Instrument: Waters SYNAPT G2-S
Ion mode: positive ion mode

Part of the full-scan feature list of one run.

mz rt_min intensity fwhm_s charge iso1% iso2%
214.086 2.19 3.1e3 17 - - -
341.120 2.19 1.6e3 45 - - -
128.062 2.19 1.5e3 94 - - -
485.162 2.19 1.3e3 41 - - -
151.075 2.27 4.4e3 42 - - -
441.135 2.27 3.7e3 29 - - -
119.049 2.27 3.7e3 32 - - -
211.132 2.27 2.9e3 29 - - -
175.112 2.27 2.6e3 69 - - -
177.091 2.27 2.5e3 61 - - -
447.182 2.27 2.4e3 24 - - -
121.065 2.33 2.8e3 50 - - -
186.054 2.33 2.5e3 20 - - -
215.107 2.33 2.1e3 42 - - -
185.132 2.33 1.9e3 77 - - -
353.082 2.41 4.2e3 29 - - -
270.074 2.41 4.1e3 12 - - -
290.195 2.41 3.1e3 29 - - -
333.152 2.41 3.0e3 20 - - -
289.104 2.41 2.6e3 37 - - -
155.085 2.41 1.4e3 74 - - -
332.076 2.47 4.1e3 20 - - -
133.065 2.47 3.9e3 45 - - -
353.156 2.47 3.7e3 34 - - -
351.140 2.47 3.5e3 54 - - -
193.085 2.47 2.6e3 62 - - -
369.114 2.47 2.5e3 25 - - -
354.190 2.47 2.3e3 41 - - -
279.085 2.47 2.2e3 41 - - -
315.177 2.47 1.9e3 25 - - -
249.146 2.53 3.2e3 20 - - -
343.135 2.53 2.1e3 46 - - -
205.085 2.53 2.0e3 49 - - -
415.155 2.53 1.9e3 37 - - -
355.136 2.53 1.7e3 44 - - -
413.177 2.53 1.6e3 89 - - -
308.149 2.53 1.5e3 49 - - -
121.101 2.61 2.7e3 69 - - -
245.117 2.61 1.8e3 69 - - -
273.130 2.61 1.6e3 20 - - -
324.179 2.61 1.4e3 29 - - -
353.120 2.61 1.3e3 20 - - -
219.101 2.61 1.2e3 57 - - -
141.069 2.61 1.1e3 122 - - -
274.108 2.61 1.1e3 29 - - -
259.132 2.61 1.1e3 90 - - -
183.116 2.61 1.0e3 50 - - -
443.189 2.67 4.3e3 17 - - -
187.110 2.67 3.8e3 61 - - -
167.106 2.67 3.7e3 66 - - -
107.086 2.67 3.5e3 69 - - -
453.171 2.67 3.0e3 86 - - -
457.167 2.67 2.8e3 53 - - -
381.114 2.67 2.7e3 49 - - -
237.148 2.67 2.6e3 94 - - -
381.187 2.67 2.5e3 73 - - -
376.267 2.67 2.1e3 32 - - -
125.096 2.67 1.9e3 29 - - -
321.094 2.67 1.8e3 25 - - -
294.138 2.67 1.3e3 32 - - -
415.192 2.67 1.0e3 62 - - -
137.096 2.75 4.2e3 46 - - -
445.166 2.75 3.4e3 57 - - -
339.140 2.75 3.4e3 78 - - -
281.135 2.75 3.2e3 81 - - -
399.163 2.75 3.2e3 25 - - -
299.145 2.75 2.6e3 62 - - -
223.132 2.75 2.0e3 17 - - -
411.124 2.75 1.9e3 49 - - -
451.192 2.75 1.6e3 17 - - -
292.120 2.75 1.4e3 29 - - -
451.156 2.75 1.4e3 54 - - -
337.126 2.75 1.3e3 54 - - -
203.070 2.75 9.5e2 52 - - -
195.100 2.81 3.3e3 49 - - -
479.152 2.81 2.6e3 22 - - -
367.134 2.81 2.4e3 73 - - -
287.087 2.81 1.8e3 15 - - -
143.085 2.81 1.8e3 81 - - -
235.169 2.81 1.3e3 44 - - -
336.149 2.81 1.2e3 37 - - -
231.101 2.81 1.2e3 46 - - -
346.133 2.81 1.0e3 32 - - -
343.172 2.81 8.3e2 37 - - -
373.146 2.89 3.1e3 49 - - -
239.126 2.89 3.1e3 49 - - -
475.213 2.89 2.8e3 20 - - -
159.117 2.89 2.5e3 106 - - -
341.156 2.89 2.1e3 73 - - -
207.138 2.95 3.8e3 25 - - -
280.115 2.95 3.1e3 28 - - -
249.073 2.95 1.5e3 37 - - -
383.167 2.95 1.5e3 77 - - -
459.183 2.95 1.4e3 33 - - -
254.143 2.95 1.1e3 40 - - -
327.176 2.95 8.4e2 32 - - -
371.166 3.01 3.4e3 25 - - -
111.081 3.01 2.9e3 33 - - -
175.148 3.01 2.9e3 20 - - -
141.018 3.01 2.0e3 37 - - -
429.208 3.01 1.5e3 20 - - -
325.104 3.01 1.5e3 54 - - -
515.204 3.01 1.4e3 28 - - -
369.187 3.01 1.3e3 57 - - -
123.117 3.01 9.8e2 65 - - -
251.164 3.01 9.5e2 65 - - -
357.151 3.09 4.0e3 20 - - -
415.096 3.09 2.3e3 25 - - -
151.112 3.09 2.3e3 138 - - -
307.151 3.09 1.5e3 28 - - -
221.153 3.15 3.7e3 40 - - -
279.120 3.15 3.7e3 77 - - -
374.252 3.15 3.3e3 32 - - -
245.077 3.15 2.2e3 12 - - -
382.193 3.15 2.1e3 40 - - -
357.187 3.15 1.9e3 49 - - -
393.152 3.15 8.7e2 40 - - -
194.119 3.15 7.8e2 44 - - -
263.127 3.23 2.6e3 28 - - -
205.122 3.23 2.3e3 109 - - -
243.121 3.23 2.2e3 28 - - -
319.114 3.23 2.0e3 13 - - -
467.188 3.23 1.1e3 57 - - -
367.208 3.23 8.2e2 28 - - -
252.125 3.28 4.0e3 40 - - -
340.177 3.28 3.7e3 15 - - -
327.140 3.36 4.2e3 15 - - -
187.111 3.36 3.9e3 24 - - -
186.091 3.36 3.6e3 17 - - -
421.146 3.36 2.2e3 20 - - -
263.163 3.36 1.5e3 57 - - -
261.111 3.36 1.4e3 57 - - -
477.169 3.42 4.4e3 12 - - -
203.106 3.42 2.7e3 20 - - -
301.141 3.42 2.3e3 15 - - -
273.166 3.42 2.1e3 15 - - -
277.105 3.42 1.7e3 82 - - -
283.085 3.42 1.4e3 37 - - -
437.176 3.42 6.3e2 40 - - -
277.141 3.48 4.0e3 57 - - -
417.172 3.48 3.3e3 32 - - -
409.181 3.48 1.7e3 37 - - -
229.140 3.48 1.2e3 20 - - -
117.070 3.56 4.4e3 20 - - -
473.163 3.56 4.1e3 17 - - -
371.166 3.56 3.7e3 32 - - -
121.101 3.56 3.7e3 25 - - -
282.132 3.56 3.1e3 28 - - -
139.112 3.56 3.0e3 28 - - -
125.096 3.56 2.9e3 20 - - -
251.089 3.56 2.9e3 17 - - -
467.152 3.56 2.7e3 25 - - -
331.114 3.56 2.2e3 62 - - -
341.193 3.56 1.5e3 70 - - -
352.209 3.56 1.4e3 25 - - -
443.129 3.56 6.8e2 40 - - -
479.183 3.56 6.4e2 28 - - -
231.061 3.62 4.1e3 13 - - -
321.167 3.62 2.8e3 102 1 28 -
249.148 3.62 1.4e3 49 - - -
279.093 3.62 1.2e3 187 - - -
427.229 3.62 1.1e3 45 - - -
353.193 3.62 7.0e2 52 - - -
321.095 3.70 2.0e3 21 - - -
414.268 3.70 8.2e2 175 - - -
215.143 3.70 7.6e2 45 - - -
122.028 3.70 7.2e2 45 - - -
303.158 3.70 6.6e2 25 - - -
192.922 3.70 6.4e2 130 - - -
231.136 3.76 4.1e3 17 - - -
368.206 3.76 3.9e3 20 - - -
296.183 3.76 3.6e3 20 - - -
267.157 3.76 2.8e3 17 - - -
507.240 3.76 2.1e3 24 - - -
205.159 3.76 1.2e3 85 - - -
355.136 3.76 9.6e2 45 - - -
471.220 3.76 6.3e2 53 - - -
309.100 3.76 5.8e2 45 - - -
231.100 3.84 2.8e3 20 - - -
281.102 3.84 2.0e3 15 - - -
243.138 3.84 1.2e3 80 - - -
197.117 3.84 5.3e2 24 - - -
345.205 3.90 3.7e3 25 - - -
183.101 3.90 2.6e3 24 - - -
507.181 3.90 1.7e3 20 - - -
147.044 3.90 1.5e3 20 - - -
291.158 3.90 1.3e3 65 - - -
381.115 3.90 1.2e3 40 - - -
153.127 3.90 8.8e2 20 - - -
374.255 3.90 8.6e2 37 - - -
381.153 3.90 8.6e2 24 - - -
273.148 3.90 8.0e2 48 - - -
179.143 3.90 6.5e2 28 - - -
217.104 3.90 5.7e2 150 - - -
295.115 3.95 4.0e3 15 - - -
443.152 3.95 3.8e3 32 - - -
161.060 3.95 3.8e3 25 - - -
185.116 3.95 3.8e3 15 - - -
109.065 3.95 3.4e3 15 - - -
177.091 3.95 3.3e3 15 - - -
